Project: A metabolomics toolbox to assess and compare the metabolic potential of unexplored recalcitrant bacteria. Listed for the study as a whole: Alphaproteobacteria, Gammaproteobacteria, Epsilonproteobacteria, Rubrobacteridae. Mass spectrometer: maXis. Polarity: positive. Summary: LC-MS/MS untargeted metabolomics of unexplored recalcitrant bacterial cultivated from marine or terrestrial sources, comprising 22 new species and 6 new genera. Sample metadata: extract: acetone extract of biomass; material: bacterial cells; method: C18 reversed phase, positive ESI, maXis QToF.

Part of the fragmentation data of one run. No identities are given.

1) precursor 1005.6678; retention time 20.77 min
x=199.133 y=1 | x=283.263 y=1 | x=284.266 y=1 | x=749.428 y=1 | x=833.557 y=1 | x=1005.667 y=100

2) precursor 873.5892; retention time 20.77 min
x=873.590 y=100

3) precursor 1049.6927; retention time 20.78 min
x=199.133 y=1 | x=283.262 y=1 | x=793.453 y=3 | x=794.458 y=1 | x=877.582 y=2 | x=878.587 y=1 | x=917.613 y=1 | x=1047.658 y=1 | x=1049.693 y=100

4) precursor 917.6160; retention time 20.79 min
x=199.133 y=1 | x=661.376 y=1 | x=917.617 y=100

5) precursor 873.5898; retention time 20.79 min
x=872.569 y=1 | x=873.590 y=100

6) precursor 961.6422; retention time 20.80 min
x=199.133 y=1 | x=705.403 y=1 | x=789.531 y=1 | x=961.642 y=100

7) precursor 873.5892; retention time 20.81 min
x=199.134 y=1 | x=873.590 y=100

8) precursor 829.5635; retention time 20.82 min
x=828.539 y=1 | x=829.564 y=100

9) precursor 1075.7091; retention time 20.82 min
x=199.133 y=1 | x=621.345 y=1 | x=749.429 y=1 | x=793.456 y=3 | x=794.459 y=1 | x=865.478 y=1 | x=903.602 y=2 | x=904.605 y=1 | x=1073.717 y=1 | x=1075.711 y=100

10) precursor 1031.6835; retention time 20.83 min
x=199.134 y=1 | x=749.429 y=2 | x=750.431 y=1 | x=821.452 y=1 | x=859.575 y=1 | x=860.579 y=1 | x=961.646 y=1 | x=1029.667 y=1 | x=1031.685 y=100

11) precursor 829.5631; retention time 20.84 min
x=828.543 y=1 | x=829.564 y=100

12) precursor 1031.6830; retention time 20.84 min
x=199.133 y=1 | x=749.430 y=1 | x=821.450 y=1 | x=859.572 y=1 | x=860.579 y=1 | x=1029.674 y=1 | x=1031.684 y=100

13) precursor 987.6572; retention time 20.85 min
x=199.132 y=1 | x=705.403 y=1 | x=815.547 y=1 | x=917.618 y=1 | x=985.649 y=1 | x=987.659 y=100

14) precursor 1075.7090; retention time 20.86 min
x=199.133 y=1 | x=309.280 y=1 | x=793.456 y=3 | x=794.459 y=1 | x=865.477 y=1 | x=903.600 y=2 | x=904.602 y=1 | x=943.632 y=1 | x=1073.721 y=1 | x=1075.711 y=100

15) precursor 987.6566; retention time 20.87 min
x=199.133 y=1 | x=705.403 y=1 | x=777.423 y=1 | x=815.550 y=1 | x=987.659 y=100

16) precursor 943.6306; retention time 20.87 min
x=199.132 y=1 | x=661.376 y=1 | x=771.522 y=1 | x=941.617 y=1 | x=943.631 y=100

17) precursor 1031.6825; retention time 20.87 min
x=199.133 y=1 | x=749.426 y=2 | x=750.428 y=1 | x=821.448 y=1 | x=859.572 y=1 | x=1029.671 y=1 | x=1031.682 y=100

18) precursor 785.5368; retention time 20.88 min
x=783.010 y=1 | x=783.509 y=1 | x=785.538 y=100

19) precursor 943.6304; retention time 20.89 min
x=199.133 y=1 | x=309.279 y=1 | x=661.375 y=1 | x=943.630 y=100

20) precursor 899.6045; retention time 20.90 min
x=199.133 y=1 | x=617.350 y=1 | x=897.591 y=1 | x=899.604 y=100

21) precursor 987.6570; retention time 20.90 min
x=199.132 y=1 | x=309.279 y=1 | x=705.400 y=1 | x=777.423 y=1 | x=815.548 y=1 | x=985.651 y=1 | x=987.657 y=100

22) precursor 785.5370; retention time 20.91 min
x=199.132 y=1 | x=309.278 y=1 | x=783.004 y=1 | x=783.506 y=1 | x=785.537 y=100

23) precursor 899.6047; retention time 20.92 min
x=199.133 y=1 | x=617.349 y=1 | x=899.604 y=100

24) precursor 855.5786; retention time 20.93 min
x=855.578 y=100

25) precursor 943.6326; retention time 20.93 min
x=199.132 y=1 | x=201.112 y=1 | x=311.294 y=1 | x=661.373 y=1 | x=771.522 y=1 | x=941.640 y=1 | x=943.629 y=100

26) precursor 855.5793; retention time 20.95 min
x=90.977 y=1 | x=226.951 y=1 | x=311.294 y=1 | x=855.578 y=100

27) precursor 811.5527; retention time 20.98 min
x=311.294 y=1 | x=809.543 y=1 | x=811.553 y=100

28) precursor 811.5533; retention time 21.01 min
x=226.952 y=1 | x=311.296 y=1 | x=747.522 y=2 | x=809.521 y=1 | x=811.553 y=100

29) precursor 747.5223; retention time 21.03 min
x=745.508 y=1 | x=747.523 y=100

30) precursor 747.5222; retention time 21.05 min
x=745.504 y=1 | x=747.522 y=100

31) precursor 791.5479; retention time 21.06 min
x=507.278 y=1 | x=789.533 y=1 | x=791.548 y=100

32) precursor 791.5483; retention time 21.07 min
x=507.277 y=1 | x=789.531 y=1 | x=791.548 y=100

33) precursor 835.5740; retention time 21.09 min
x=551.302 y=1 | x=833.558 y=1 | x=835.575 y=100

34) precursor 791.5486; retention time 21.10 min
x=507.278 y=1 | x=789.527 y=1 | x=791.549 y=100

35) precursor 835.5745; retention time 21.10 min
x=551.304 y=1 | x=833.559 y=1 | x=835.575 y=100

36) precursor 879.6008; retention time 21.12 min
x=595.330 y=1 | x=877.583 y=2 | x=879.600 y=100

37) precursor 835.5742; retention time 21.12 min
x=551.304 y=1 | x=833.555 y=1 | x=835.574 y=100

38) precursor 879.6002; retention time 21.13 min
x=595.329 y=1 | x=877.583 y=1 | x=879.600 y=100

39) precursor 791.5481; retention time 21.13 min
x=507.277 y=1 | x=789.516 y=2 | x=791.548 y=100

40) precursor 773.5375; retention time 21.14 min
x=226.952 y=1 | x=463.251 y=1 | x=703.496 y=1 | x=773.537 y=100

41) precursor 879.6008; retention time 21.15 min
x=595.329 y=1 | x=877.582 y=1 | x=879.602 y=100

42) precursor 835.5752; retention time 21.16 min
x=551.303 y=1 | x=833.540 y=2 | x=835.574 y=100

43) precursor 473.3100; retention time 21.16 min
x=311.294 y=1 | x=473.308 y=100

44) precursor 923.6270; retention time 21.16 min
x=639.355 y=1 | x=640.361 y=1 | x=921.608 y=1 | x=923.628 y=100

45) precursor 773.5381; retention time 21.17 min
x=90.977 y=1 | x=226.952 y=1 | x=463.251 y=1 | x=771.521 y=1 | x=773.539 y=100

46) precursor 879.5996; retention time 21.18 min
x=595.330 y=1 | x=877.571 y=2 | x=879.601 y=100

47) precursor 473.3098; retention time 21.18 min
x=311.294 y=2 | x=473.308 y=100

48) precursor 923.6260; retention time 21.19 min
x=639.356 y=1 | x=640.361 y=1 | x=921.604 y=2 | x=923.627 y=100

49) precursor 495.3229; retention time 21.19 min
x=226.952 y=1 | x=311.294 y=2 | x=312.298 y=1 | x=495.321 y=100

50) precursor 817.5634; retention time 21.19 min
x=507.277 y=1 | x=815.553 y=1 | x=816.062 y=1 | x=817.564 y=100

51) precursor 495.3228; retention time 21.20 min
x=226.952 y=1 | x=311.295 y=3 | x=312.298 y=1 | x=495.321 y=100

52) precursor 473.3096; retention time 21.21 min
x=311.294 y=2 | x=312.298 y=1 | x=473.308 y=100

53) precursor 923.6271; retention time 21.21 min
x=639.355 y=2 | x=640.360 y=1 | x=921.595 y=3 | x=923.627 y=100

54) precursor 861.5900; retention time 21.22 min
x=551.303 y=1 | x=791.550 y=1 | x=792.552 y=1 | x=859.580 y=1 | x=861.590 y=100

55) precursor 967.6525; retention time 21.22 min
x=312.298 y=1 | x=683.382 y=2 | x=684.386 y=1 | x=965.634 y=3 | x=967.653 y=100

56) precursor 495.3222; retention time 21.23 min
x=311.295 y=3 | x=312.298 y=1 | x=495.321 y=100

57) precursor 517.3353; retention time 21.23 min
x=311.294 y=5 | x=312.298 y=1 | x=517.335 y=100

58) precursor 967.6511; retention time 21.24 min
x=683.382 y=2 | x=684.387 y=1 | x=965.625 y=3 | x=967.654 y=100

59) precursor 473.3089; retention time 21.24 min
x=89.060 y=1 | x=260.018 y=1 | x=311.294 y=3 | x=312.297 y=1 | x=473.308 y=100

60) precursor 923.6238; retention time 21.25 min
x=639.356 y=2 | x=921.594 y=6 | x=923.628 y=100

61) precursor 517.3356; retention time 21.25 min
x=311.295 y=6 | x=312.298 y=2 | x=517.334 y=100

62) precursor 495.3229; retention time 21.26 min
x=226.952 y=1 | x=311.295 y=3 | x=312.298 y=1 | x=495.322 y=100

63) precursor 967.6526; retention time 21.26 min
x=199.132 y=1 | x=683.381 y=2 | x=684.384 y=1 | x=965.619 y=6 | x=967.653 y=100

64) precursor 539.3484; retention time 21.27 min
x=311.294 y=4 | x=312.299 y=1 | x=539.347 y=100

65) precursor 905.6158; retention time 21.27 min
x=90.977 y=1 | x=362.928 y=1 | x=595.329 y=1 | x=667.350 y=1 | x=709.400 y=1 | x=835.577 y=1 | x=903.599 y=1 | x=905.616 y=100

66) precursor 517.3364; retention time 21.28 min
x=311.296 y=5 | x=312.299 y=2 | x=517.334 y=100

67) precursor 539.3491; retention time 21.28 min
x=89.060 y=1 | x=90.976 y=1 | x=311.295 y=6 | x=312.298 y=2 | x=539.348 y=100

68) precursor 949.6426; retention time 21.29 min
x=639.356 y=2 | x=711.377 y=1 | x=753.423 y=1 | x=879.600 y=1 | x=880.601 y=1 | x=946.650 y=1 | x=947.600 y=1 | x=947.651 y=4 | x=948.086 y=1 | x=949.642 y=100

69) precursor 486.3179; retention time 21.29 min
x=311.294 y=6 | x=312.299 y=1 | x=486.316 y=100

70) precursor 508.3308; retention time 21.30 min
x=89.060 y=1 | x=311.294 y=7 | x=312.298 y=2 | x=337.308 y=1 | x=467.350 y=2 | x=468.353 y=1 | x=469.363 y=1 | x=473.307 y=1 | x=473.807 y=1 | x=508.328 y=100

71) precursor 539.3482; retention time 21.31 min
x=89.059 y=1 | x=90.977 y=1 | x=166.090 y=1 | x=311.295 y=7 | x=312.299 y=2 | x=508.330 y=1 | x=539.348 y=100

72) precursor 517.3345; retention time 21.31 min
x=311.295 y=5 | x=312.299 y=1 | x=517.335 y=100

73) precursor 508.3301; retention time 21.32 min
x=89.059 y=1 | x=311.295 y=4 | x=312.297 y=1 | x=337.309 y=1 | x=441.298 y=1 | x=467.348 y=3 | x=468.353 y=1 | x=473.309 y=1 | x=508.329 y=100

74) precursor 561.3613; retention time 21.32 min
x=311.295 y=6 | x=312.298 y=1 | x=495.323 y=1 | x=530.342 y=1 | x=558.857 y=1 | x=559.356 y=1 | x=561.361 y=100

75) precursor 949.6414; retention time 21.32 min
x=639.355 y=2 | x=711.377 y=1 | x=879.599 y=1 | x=946.652 y=3 | x=947.086 y=1 | x=947.608 y=2 | x=947.652 y=6 | x=948.085 y=1 | x=949.642 y=100

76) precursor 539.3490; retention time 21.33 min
x=89.059 y=1 | x=90.977 y=2 | x=311.295 y=6 | x=312.298 y=2 | x=508.329 y=1 | x=539.347 y=100

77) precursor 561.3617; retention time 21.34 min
x=311.295 y=5 | x=312.298 y=2 | x=530.341 y=1 | x=530.844 y=1 | x=558.857 y=1 | x=559.358 y=1 | x=561.361 y=100

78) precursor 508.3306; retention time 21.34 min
x=311.296 y=3 | x=312.297 y=1 | x=337.311 y=1 | x=441.298 y=1 | x=467.349 y=3 | x=468.352 y=1 | x=508.329 y=100

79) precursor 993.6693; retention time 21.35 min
x=309.281 y=1 | x=683.382 y=2 | x=755.405 y=1 | x=923.628 y=1 | x=990.677 y=3 | x=991.108 y=1 | x=991.677 y=6 | x=993.670 y=100

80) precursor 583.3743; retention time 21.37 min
x=89.059 y=1 | x=133.086 y=1 | x=144.077 y=1 | x=311.295 y=5 | x=312.297 y=2 | x=552.356 y=2 | x=552.857 y=1 | x=580.871 y=2 | x=581.374 y=2 | x=583.374 y=100

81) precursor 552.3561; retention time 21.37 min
x=89.059 y=1 | x=311.294 y=5 | x=337.310 y=3 | x=338.315 y=1 | x=517.334 y=8 | x=517.835 y=4 | x=518.339 y=1 | x=549.852 y=3 | x=550.360 y=2 | x=552.356 y=100

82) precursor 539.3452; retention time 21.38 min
x=89.060 y=1 | x=90.977 y=2 | x=311.295 y=5 | x=312.298 y=1 | x=508.328 y=1 | x=539.348 y=100

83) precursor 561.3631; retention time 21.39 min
x=311.295 y=5 | x=312.298 y=2 | x=530.344 y=1 | x=558.858 y=1 | x=561.361 y=100

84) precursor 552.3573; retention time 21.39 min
x=311.294 y=2 | x=312.297 y=1 | x=337.310 y=3 | x=338.314 y=1 | x=517.334 y=2 | x=517.836 y=2 | x=549.853 y=3 | x=550.355 y=2 | x=552.356 y=100

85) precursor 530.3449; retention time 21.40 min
x=311.295 y=2 | x=337.311 y=3 | x=338.314 y=1 | x=527.838 y=2 | x=528.343 y=1 | x=528.393 y=1 | x=530.342 y=100

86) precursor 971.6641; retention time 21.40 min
x=90.977 y=2 | x=187.133 y=2 | x=311.294 y=5 | x=968.656 y=2 | x=969.603 y=3 | x=969.670 y=8 | x=971.661 y=100

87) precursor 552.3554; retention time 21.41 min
x=311.296 y=2 | x=337.310 y=3 | x=338.312 y=1 | x=517.335 y=2 | x=549.851 y=4 | x=550.354 y=2 | x=550.855 y=1 | x=552.355 y=100

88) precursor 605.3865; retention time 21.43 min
x=90.976 y=4 | x=158.964 y=3 | x=311.294 y=6 | x=312.298 y=2 | x=539.347 y=1 | x=574.369 y=5 | x=574.871 y=1 | x=602.887 y=1 | x=603.385 y=1 | x=605.387 y=100

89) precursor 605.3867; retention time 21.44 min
x=90.977 y=3 | x=158.964 y=4 | x=309.280 y=1 | x=311.295 y=6 | x=312.298 y=2 | x=574.368 y=4 | x=574.873 y=1 | x=602.886 y=1 | x=603.379 y=2 | x=605.386 y=100

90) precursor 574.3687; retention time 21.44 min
x=311.296 y=2 | x=337.309 y=3 | x=338.314 y=2 | x=441.299 y=1 | x=539.346 y=5 | x=539.850 y=2 | x=571.865 y=4 | x=572.368 y=3 | x=572.456 y=1 | x=574.368 y=100

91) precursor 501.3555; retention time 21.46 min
x=90.977 y=6 | x=158.964 y=6 | x=226.952 y=10 | x=501.355 y=100

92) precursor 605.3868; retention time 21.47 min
x=90.976 y=2 | x=158.964 y=2 | x=311.294 y=6 | x=312.296 y=1 | x=574.369 y=5 | x=574.868 y=2 | x=602.886 y=1 | x=603.380 y=2 | x=603.474 y=1 | x=605.386 y=100

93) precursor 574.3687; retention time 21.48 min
x=311.293 y=2 | x=337.310 y=3 | x=441.297 y=2 | x=539.345 y=2 | x=539.851 y=1 | x=571.864 y=3 | x=572.365 y=2 | x=572.456 y=2 | x=574.367 y=100

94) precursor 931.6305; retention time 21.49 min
x=929.563 y=1 | x=929.638 y=1 | x=931.631 y=100

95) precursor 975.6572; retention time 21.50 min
x=90.977 y=1 | x=226.952 y=1 | x=311.295 y=1 | x=430.915 y=1 | x=501.353 y=1 | x=691.385 y=1 | x=973.617 y=1 | x=975.656 y=100

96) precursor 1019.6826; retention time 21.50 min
x=283.264 y=1 | x=311.295 y=1 | x=735.417 y=1 | x=861.590 y=1 | x=1017.647 y=2 | x=1017.684 y=1 | x=1019.684 y=100

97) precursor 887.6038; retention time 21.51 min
x=885.556 y=1 | x=885.619 y=1 | x=886.055 y=1 | x=887.605 y=100

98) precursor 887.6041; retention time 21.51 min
x=226.951 y=1 | x=885.538 y=1 | x=886.045 y=1 | x=887.605 y=100

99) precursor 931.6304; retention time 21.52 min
x=199.133 y=1 | x=283.263 y=1 | x=309.279 y=1 | x=647.361 y=1 | x=929.572 y=1 | x=929.634 y=1 | x=930.068 y=1 | x=931.632 y=100

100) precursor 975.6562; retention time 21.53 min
x=90.976 y=1 | x=283.262 y=1 | x=311.294 y=1 | x=430.916 y=1 | x=973.626 y=1 | x=975.657 y=100

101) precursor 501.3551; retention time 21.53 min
x=90.976 y=5 | x=158.964 y=5 | x=226.951 y=10 | x=501.355 y=100

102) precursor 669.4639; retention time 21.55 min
x=173.154 y=1 | x=309.279 y=1 | x=666.927 y=1 | x=667.423 y=1 | x=667.470 y=1 | x=667.929 y=1 | x=669.465 y=100

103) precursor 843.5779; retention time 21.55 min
x=283.261 y=1 | x=811.508 y=2 | x=812.013 y=1 | x=841.516 y=2 | x=842.016 y=2 | x=843.579 y=100

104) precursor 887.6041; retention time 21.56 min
x=855.536 y=1 | x=885.553 y=2 | x=886.038 y=1 | x=887.605 y=100

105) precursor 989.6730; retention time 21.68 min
x=199.133 y=1 | x=309.279 y=1 | x=705.402 y=1 | x=817.564 y=1 | x=987.664 y=1 | x=989.674 y=100

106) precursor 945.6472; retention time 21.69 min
x=199.133 y=1 | x=661.378 y=1 | x=773.538 y=1 | x=943.589 y=1 | x=944.092 y=1 | x=945.648 y=100

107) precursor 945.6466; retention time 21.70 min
x=199.133 y=1 | x=661.375 y=1 | x=773.536 y=1 | x=943.586 y=1 | x=944.089 y=1 | x=945.647 y=100

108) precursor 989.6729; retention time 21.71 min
x=199.133 y=1 | x=309.280 y=1 | x=705.401 y=1 | x=817.565 y=1 | x=989.673 y=100

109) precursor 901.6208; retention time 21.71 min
x=617.352 y=1 | x=899.562 y=1 | x=900.062 y=1 | x=901.622 y=100

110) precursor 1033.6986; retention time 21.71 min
x=199.133 y=1 | x=309.279 y=1 | x=311.296 y=1 | x=749.428 y=2 | x=750.432 y=1 | x=861.589 y=2 | x=862.593 y=1 | x=1033.700 y=100

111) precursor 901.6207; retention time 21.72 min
x=899.559 y=1 | x=900.063 y=1 | x=901.621 y=100

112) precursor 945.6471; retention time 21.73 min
x=199.133 y=1 | x=661.374 y=1 | x=943.589 y=1 | x=943.632 y=1 | x=945.646 y=100

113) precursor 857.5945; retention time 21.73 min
x=855.538 y=1 | x=856.036 y=1 | x=857.595 y=100

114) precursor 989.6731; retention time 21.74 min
x=199.133 y=1 | x=309.278 y=1 | x=705.400 y=1 | x=817.564 y=1 | x=987.647 y=1 | x=989.672 y=100

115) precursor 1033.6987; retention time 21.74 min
x=199.133 y=1 | x=309.278 y=1 | x=312.298 y=1 | x=749.428 y=2 | x=750.431 y=1 | x=861.589 y=1 | x=862.591 y=1 | x=1031.669 y=1 | x=1033.699 y=100

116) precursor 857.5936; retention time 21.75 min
x=226.952 y=1 | x=855.537 y=2 | x=856.038 y=2 | x=857.595 y=100

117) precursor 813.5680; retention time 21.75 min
x=811.511 y=2 | x=812.008 y=2 | x=813.569 y=100

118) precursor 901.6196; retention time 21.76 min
x=199.133 y=1 | x=617.348 y=1 | x=899.562 y=1 | x=900.064 y=2 | x=901.621 y=100
